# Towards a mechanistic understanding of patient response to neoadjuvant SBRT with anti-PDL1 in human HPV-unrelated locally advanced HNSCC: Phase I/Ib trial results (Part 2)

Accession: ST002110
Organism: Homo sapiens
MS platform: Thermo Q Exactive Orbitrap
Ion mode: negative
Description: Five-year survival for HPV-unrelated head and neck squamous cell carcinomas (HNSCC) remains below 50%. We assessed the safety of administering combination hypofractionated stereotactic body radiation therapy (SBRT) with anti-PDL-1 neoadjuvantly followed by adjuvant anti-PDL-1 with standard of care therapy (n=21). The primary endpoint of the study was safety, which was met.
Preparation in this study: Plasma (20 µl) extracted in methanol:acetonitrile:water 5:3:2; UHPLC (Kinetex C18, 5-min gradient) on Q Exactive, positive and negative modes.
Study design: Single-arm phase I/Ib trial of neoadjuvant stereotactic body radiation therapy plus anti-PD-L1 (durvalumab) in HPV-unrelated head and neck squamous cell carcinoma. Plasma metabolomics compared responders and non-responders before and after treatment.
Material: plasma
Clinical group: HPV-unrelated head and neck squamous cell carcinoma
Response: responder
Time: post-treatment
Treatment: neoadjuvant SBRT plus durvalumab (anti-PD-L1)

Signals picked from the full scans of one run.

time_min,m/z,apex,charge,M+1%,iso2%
1.26,120.019,4.0e4,-,-,-
1.26,295.807,3.8e4,-,-,-
1.26,109.003,2.4e4,-,-,-
1.26,131.035,1.8e4,-,-,-
1.26,112.003,1.7e4,-,-,-
1.26,121.998,1.6e4,-,-,-
1.26,208.960,1.4e4,-,-,-
1.26,114.029,1.2e4,-,-,-
1.26,197.042,1.1e4,-,-,-
1.26,159.030,9.1e3,-,-,-
1.26,124.998,7.8e3,-,-,-
1.26,100.014,6.5e3,-,-,-
1.26,123.038,6.0e3,-,-,-
1.26,128.009,5.1e3,-,-,-
1.26,143.034,5.0e3,-,-,-
1.26,158.035,5.0e3,-,-,-
1.26,93.019,4.6e3,-,-,-
1.26,202.025,4.9e3,-,-,-
1.26,203.057,3.7e3,-,-,-
1.27,144.019,7.7e3,-,-,-
1.29,309.823,1.7e4,-,-,-
1.31,148.014,5.9e3,-,-,-
1.31,162.954,4.0e3,-,-,-
1.31,95.024,1.6e5,-,-,-
1.31,136.050,1.2e5,-,-,-
1.31,107.024,1.2e5,-,-,-
1.31,108.019,8.5e4,-,-,-
1.31,76.986,5.6e4,-,-,-
1.31,90.018,4.3e4,-,-,-
1.31,123.019,3.2e4,-,-,-
1.31,141.029,2.8e4,-,-,-
1.31,115.014,2.6e4,-,-,-
1.31,299.802,2.0e4,-,-,-
1.31,117.029,2.0e4,-,-,-
1.31,132.922,1.5e4,-,-,-
1.31,131.045,1.1e4,-,-,-
1.31,222.955,1.1e4,-,-,-
1.31,118.931,8.8e3,-,-,-
1.31,210.925,7.8e3,-,-,-
1.31,197.067,7.6e3,-,-,-
1.31,180.041,7.4e3,-,-,-
1.31,142.061,7.4e3,-,-,-
1.31,174.969,6.3e3,-,-,-
1.31,173.117,6.2e3,-,-,-
1.31,171.040,5.9e3,-,-,-
1.31,75.027,5.8e3,-,-,-
1.31,139.075,5.0e3,-,-,-
1.31,134.046,5.0e3,-,-,-
1.31,130.094,4.6e3,-,-,-
1.32,162.055,3.9e3,-,-,-
1.33,90.008,7.3e4,-,-,-
1.33,94.003,2.9e4,-,-,-
1.33,136.014,1.5e4,-,-,-
1.33,107.995,1.4e4,-,-,-
1.33,83.995,7.0e3,-,-,-
1.33,109.998,6.5e3,-,-,-
1.33,352.997,6.4e3,-,-,-
1.34,93.008,6.7e4,-,-,-
1.34,99.990,5.4e4,-,-,-
1.34,124.014,5.3e4,-,-,-
1.34,97.003,4.6e4,-,-,-
1.34,187.097,3.0e4,-,-,-
1.34,147.030,1.5e4,-,-,-
1.34,216.853,5.2e3,-,-,-
1.34,164.034,3.8e3,-,-,-
1.35,127.013,2.2e4,-,-,-
1.35,131.035,1.4e4,-,-,-
1.35,142.040,5.9e3,-,-,-
1.36,147.044,1.8e4,-,-,-
1.37,218.996,2.8e4,-,-,-
1.37,114.038,1.8e4,-,-,-
1.37,232.059,1.7e4,-,-,-
1.37,76.957,6.6e3,-,-,-
1.37,154.050,5.9e3,-,-,-
1.37,147.019,5.4e3,-,-,-
1.37,148.039,5.1e3,-,-,-
1.37,203.022,4.6e3,-,-,-
1.37,246.939,4.3e3,-,-,-
1.38,306.960,4.5e3,-,-,-
1.39,102.018,5.1e4,-,-,-
1.39,88.987,3.5e4,-,-,-
1.39,178.050,3.3e4,-,-,-
1.39,207.077,1.2e4,-,-,-
1.39,142.025,1.0e4,-,-,-
1.39,109.014,6.7e3,-,-,-
1.39,146.060,6.6e3,-,-,-
1.39,207.105,5.7e3,-,-,-
1.39,158.089,5.3e3,-,-,-
1.39,135.066,4.3e3,-,-,-
1.40,190.050,1.5e4,-,-,-
1.40,85.998,9.9e3,-,-,-
1.40,144.044,9.2e3,-,-,-
1.40,146.937,9.0e3,-,-,-
1.40,129.018,8.8e3,-,-,-
1.40,204.943,7.2e3,-,-,-
1.40,325.818,7.2e3,-,-,-
1.40,232.921,6.2e3,-,-,-
1.40,257.925,5.6e3,-,-,-
1.40,165.931,4.6e3,-,-,-
1.41,166.899,8.4e3,-,-,-
1.41,83.049,5.7e3,-,-,-
1.41,173.103,5.0e3,-,-,-
1.41,131.035,1.1e4,-,-,-
1.43,107.925,7.2e3,-,-,-
1.43,194.056,6.9e3,-,-,-
1.43,213.149,5.8e3,-,-,-
1.43,112.026,5.7e3,-,-,-
1.43,139.075,4.2e3,-,-,-
1.44,142.899,6.8e4,-,-,-
1.44,88.002,5.5e4,-,-,-
1.44,183.926,4.8e4,-,-,-
1.44,129.029,3.9e4,-,-,-
1.44,100.022,1.5e4,-,-,-
1.44,150.888,1.3e4,-,-,-
1.44,146.071,5.4e3,-,-,-
1.44,199.097,4.7e3,-,-,-
1.44,168.077,4.5e3,-,-,-
1.45,138.018,9.9e3,-,-,-
1.45,134.071,5.6e3,-,-,-
1.45,153.867,5.6e3,-,-,-
1.45,261.941,5.2e3,-,-,-
1.45,83.012,5.0e3,-,-,-
1.45,135.038,4.6e3,-,-,-
1.45,128.009,4.2e3,-,-,-
1.46,96.008,6.3e4,-,-,-
1.46,140.985,4.0e4,-,-,-
1.46,192.927,1.9e4,-,-,-
1.46,69.016,1.6e4,-,-,-
1.46,125.023,1.2e4,-,-,-
1.46,128.045,1.1e4,-,-,-
1.46,87.027,1.1e4,-,-,-
1.46,188.904,5.0e3,-,-,-
1.46,111.038,4.9e3,-,-,-
1.47,298.807,1.0e5,-,-,-
1.47,103.002,4.1e4,-,-,-
1.47,270.812,2.5e4,-,-,-
1.47,73.015,2.3e4,-,-,-
1.47,91.930,1.5e4,-,-,-
1.47,80.915,1.1e4,-,-,-
1.47,139.014,1.1e4,-,-,-
1.47,243.909,1.1e4,-,-,-
1.47,208.939,8.5e3,-,-,-
1.47,144.040,7.4e3,-,-,-
1.47,169.122,5.6e3,-,-,-
1.47,126.934,5.4e3,-,-,-
1.47,146.995,5.3e3,-,-,-
1.47,142.061,5.2e3,-,-,-
1.47,151.025,5.1e3,-,-,-
1.47,162.055,4.4e3,-,-,-
1.51,165.055,1.8e4,-,-,-
1.51,138.055,5.1e3,-,-,-
1.51,118.950,4.3e3,-,-,-
1.52,173.117,4.7e3,-,-,-
1.53,108.922,5.8e3,-,-,-
1.53,100.014,4.6e3,-,-,-
1.53,196.910,1.2e4,-,-,-
1.53,106.013,9.1e3,-,-,-
1.53,102.063,5.5e3,-,-,-
1.53,143.034,5.3e3,-,-,-
1.53,144.073,4.6e3,-,-,-
1.54,118.965,2.8e4,-,-,-
1.54,172.957,2.1e4,-,-,-
1.54,116.070,7.3e3,-,-,-
1.54,152.034,5.5e3,-,-,-
1.54,377.005,5.3e3,-,-,-
1.54,349.004,4.6e3,-,-,-
1.54,166.993,3.8e3,-,-,-
1.55,154.946,6.9e3,-,-,-
1.55,197.903,4.2e3,-,-,-
1.56,124.998,5.6e3,-,-,-
1.57,106.003,4.7e3,-,-,-
1.58,130.094,5.8e3,-,-,-
1.58,121.941,5.8e3,-,-,-
1.58,153.867,5.4e3,-,-,-
1.58,147.019,4.7e3,-,-,-
1.58,99.027,1.8e4,-,-,-
1.58,132.029,1.8e4,-,-,-
1.58,197.807,1.4e4,-,-,-
1.58,165.836,9.9e3,-,-,-
1.58,163.839,9.5e3,-,-,-
1.58,80.024,8.5e3,-,-,-
1.58,199.804,7.8e3,-,-,-
1.58,224.938,6.8e3,-,-,-
1.58,348.998,5.6e3,-,-,-
1.58,142.040,5.2e3,-,-,-
1.58,137.071,5.1e3,-,-,-
1.58,292.945,4.5e3,-,-,-
1.58,201.076,4.2e3,-,-,-
1.59,188.985,3.1e4,-,-,-
1.59,195.810,1.2e4,-,-,-
1.59,158.938,5.6e3,-,-,-
1.59,150.001,5.4e3,-,-,-
1.59,231.123,4.9e3,-,-,-
1.59,222.976,4.2e3,-,-,-
1.60,216.853,5.2e3,-,-,-
1.61,158.045,4.0e3,-,-,-
1.63,101.974,6.4e3,-,-,-
1.64,153.029,1.3e4,-,-,-
1.64,119.946,8.1e3,-,-,-
1.64,144.029,7.1e3,-,-,-
1.64,228.964,4.7e3,-,-,-
1.64,117.018,2.9e4,-,-,-
1.64,100.963,1.0e4,-,-,-
1.64,211.882,7.6e3,-,-,-
1.64,166.993,5.3e3,-,-,-
1.64,149.054,5.2e3,-,-,-
1.64,391.021,5.2e3,-,-,-
1.64,180.077,5.0e3,-,-,-
1.64,138.928,4.8e3,-,-,-
1.64,154.086,4.7e3,-,-,-
1.65,142.974,2.2e4,-,-,-
1.65,109.998,4.9e3,-,-,-
1.66,150.946,6.9e3,-,-,-
1.66,83.012,5.8e3,-,-,-
1.67,131.035,1.1e4,-,-,-
1.67,107.995,6.8e3,-,-,-
1.68,172.993,8.2e4,-,-,-
1.68,101.034,5.9e4,-,-,-
1.68,193.910,5.8e4,-,-,-
1.68,156.990,2.2e4,-,-,-
1.68,116.053,2.1e4,-,-,-
1.68,200.836,1.3e4,-,-,-
1.68,182.056,1.2e4,-,-,-
1.68,218.949,9.5e3,-,-,-
1.68,119.033,9.3e3,-,-,-
1.68,118.013,9.2e3,-,-,-
1.68,108.027,7.7e3,-,-,-
1.68,114.989,7.3e3,-,-,-
1.68,76.011,5.9e3,-,-,-
1.68,274.932,5.5e3,-,-,-
1.68,127.995,5.3e3,-,-,-
1.68,203.022,4.8e3,-,-,-
1.68,102.063,4.6e3,-,-,-
1.69,73.039,3.9e4,-,-,-
1.69,91.002,1.9e4,-,-,-
1.69,136.931,1.9e4,-,-,-
1.69,218.006,7.2e3,-,-,-
1.69,130.956,6.4e3,-,-,-
1.69,180.041,5.8e3,-,-,-
1.69,104.010,8.7e3,-,-,-
1.69,105.029,6.6e3,-,-,-
1.69,154.050,6.4e3,-,-,-
1.69,194.988,5.8e3,-,-,-
1.70,146.960,1.4e5,-,-,-
1.70,196.842,1.1e5,-,-,-
1.70,128.958,7.7e4,-,-,-
1.70,100.003,7.2e4,-,-,-
1.70,114.018,6.9e4,-,-,-
1.70,198.839,6.4e4,-,-,-
1.70,100.039,6.3e4,-,-,-
1.70,116.034,5.9e4,-,-,-
1.70,206.861,4.3e4,-,-,-
1.70,157.011,1.9e4,-,-,-
1.70,99.924,1.8e4,-,-,-
1.70,180.972,1.6e4,-,-,-
1.70,288.778,1.3e4,-,-,-
1.70,148.918,1.0e4,-,-,-
1.70,203.990,1.0e4,-,-,-
1.70,171.001,9.7e3,-,-,-
1.70,190.928,9.6e3,-,-,-
1.70,214.948,9.5e3,-,-,-
1.70,194.923,9.3e3,-,-,-
1.70,226.965,7.9e3,-,-,-
1.70,192.964,7.2e3,-,-,-
1.70,144.065,4.9e3,-,-,-
1.71,137.034,4.9e4,-,-,-
1.71,130.086,3.2e4,-,-,-
1.71,119.024,2.9e4,-,-,-
1.71,227.916,1.7e4,-,-,-
1.71,159.978,1.2e4,-,-,-
1.71,148.948,1.0e4,-,-,-
1.71,218.982,7.0e3,-,-,-
1.72,263.104,1.6e5,-,-,-
1.72,131.070,6.9e4,-,-,-
1.72,140.045,5.3e4,-,-,-
1.72,134.046,4.5e4,-,-,-
1.72,112.039,2.8e4,-,-,-
1.72,140.034,1.2e4,-,-,-
1.72,97.028,8.3e3,-,-,-
1.72,167.056,5.8e3,-,-,-
1.72,215.009,3.3e4,-,-,-
1.72,229.108,2.9e4,-,-,-
1.72,215.092,2.6e4,-,-,-
1.72,94.028,2.4e4,-,-,-
1.72,94.040,9.0e3,-,-,-
1.73,137.023,1.5e5,-,-,-
1.73,110.035,1.5e5,-,-,-
1.73,407.172,9.5e4,-,-,-
1.73,148.050,9.5e4,-,-,-
1.73,116.049,8.7e4,-,-,-
1.73,232.059,8.0e4,-,-,-
1.73,165.018,6.3e4,-,-,-
1.73,186.113,5.1e4,-,-,-
1.73,189.112,4.9e4,-,-,-
1.73,139.050,3.7e4,-,-,-
1.73,156.066,2.6e4,-,-,-
1.73,111.055,2.6e4,-,-,-
1.73,81.044,2.3e4,-,-,-
1.73,217.108,1.8e4,-,-,-
1.73,124.039,1.8e4,-,-,-
1.73,167.070,1.6e4,-,-,-
1.73,167.034,1.3e4,-,-,-
1.73,78.917,1.0e4,-,-,-
1.73,159.938,1.0e4,-,-,-
1.73,94.970,9.6e3,-,-,-
1.74,143.070,1.6e5,-,-,-
1.74,262.620,1.3e5,-,-,-
1.74,130.065,1.1e5,-,-,-
1.74,541.265,6.1e4,-,-,-
1.74,287.023,5.4e4,-,-,-
1.74,294.812,2.9e4,-,-,-
1.74,242.139,2.8e4,-,-,-
1.74,244.931,2.5e4,-,-,-
1.74,199.170,1.8e4,-,-,-
1.74,227.201,1.7e4,-,-,-
1.74,84.021,1.5e4,-,-,-
1.74,128.070,1.5e4,-,-,-
1.74,139.039,1.3e4,-,-,-
1.74,188.951,1.7e5,-,-,-
1.74,190.948,1.3e5,-,-,-
1.74,310.658,9.5e4,2,37,-
1.74,302.660,4.3e4,-,-,-
1.74,171.019,1.2e4,-,-,-
1.75,107.048,1.7e5,-,-,-
1.75,336.657,1.0e5,-,-,-
1.75,155.070,8.9e4,-,-,-
1.75,258.171,7.9e4,-,-,-
1.75,79.955,7.0e4,-,-,-
1.75,151.039,6.8e4,-,-,-
1.75,243.124,6.2e4,-,-,-
1.75,248.973,3.9e4,-,-,-
1.75,241.108,3.2e4,-,-,-
1.75,104.024,3.1e4,-,-,-
1.75,133.039,2.7e4,-,-,-
1.75,125.096,2.7e4,-,-,-
1.75,151.050,2.6e4,-,-,-
1.75,115.005,2.5e4,-,-,-
1.75,135.055,2.5e4,-,-,-
1.75,167.020,1.9e4,-,-,-
1.75,141.054,1.8e4,-,-,-
1.75,141.066,1.7e4,-,-,-
1.76,158.977,1.7e5,-,-,-
1.76,192.082,1.6e5,-,-,-
1.76,189.982,1.5e5,-,-,-
1.76,146.960,1.4e5,-,-,-
1.76,200.129,1.4e5,-,-,-
1.76,143.107,1.3e5,-,-,-
1.76,123.055,1.2e5,-,-,-
1.76,377.161,1.1e5,-,-,-
1.76,82.040,1.1e5,-,-,-
1.76,72.008,9.9e4,-,-,-
1.76,389.161,9.4e4,-,-,-
1.76,164.926,9.0e4,-,-,-
1.76,309.102,9.0e4,-,-,-
1.76,145.086,8.8e4,-,-,-
1.76,291.136,8.4e4,-,-,-
1.76,105.044,8.1e4,-,-,-
1.76,261.134,7.5e4,-,-,-
1.76,317.160,7.4e4,-,-,-
1.76,197.081,7.4e4,-,-,-
1.76,171.138,6.8e4,-,-,-
1.76,160.976,5.7e4,-,-,-
1.76,149.936,5.5e4,-,-,-
1.76,185.081,5.4e4,-,-,-
1.76,146.922,4.8e4,-,-,-
1.76,318.168,4.2e4,-,-,-
1.76,242.943,3.9e4,-,-,-
1.76,92.973,3.7e4,-,-,-
1.76,162.019,3.6e4,-,-,-
1.76,160.953,3.2e4,-,-,-
1.76,127.039,3.0e4,-,-,-
1.76,166.923,2.9e4,-,-,-
1.76,108.055,2.6e4,-,-,-
1.76,256.959,2.5e4,-,-,-
1.76,113.059,2.3e4,-,-,-
1.76,273.134,2.3e4,-,-,-
1.76,155.107,2.3e4,-,-,-
1.76,285.134,2.3e4,-,-,-
1.76,142.050,2.3e4,-,-,-
1.76,99.007,2.2e4,-,-,-
1.76,283.119,2.2e4,-,-,-
1.76,299.150,2.1e4,-,-,-
1.76,146.938,2.0e4,-,-,-
1.76,67.029,2.0e4,-,-,-
1.76,138.018,2.0e4,-,-,-
1.76,207.926,1.9e4,-,-,-
1.76,136.039,1.9e4,-,-,-
1.76,148.918,1.6e4,-,-,-
1.76,244.155,1.5e4,-,-,-
1.76,259.119,1.4e4,-,-,-
1.76,234.975,1.0e5,-,-,-
1.76,172.993,9.9e4,-,-,-
1.76,383.153,9.4e4,-,-,-
1.76,391.176,9.1e4,-,-,-
1.76,235.973,6.7e4,-,-,-
1.76,177.967,6.3e4,-,-,-
1.76,193.926,5.3e4,-,-,-
1.76,220.960,5.0e4,-,-,-
1.76,165.055,4.8e4,-,-,-
1.76,221.957,4.3e4,-,-,-
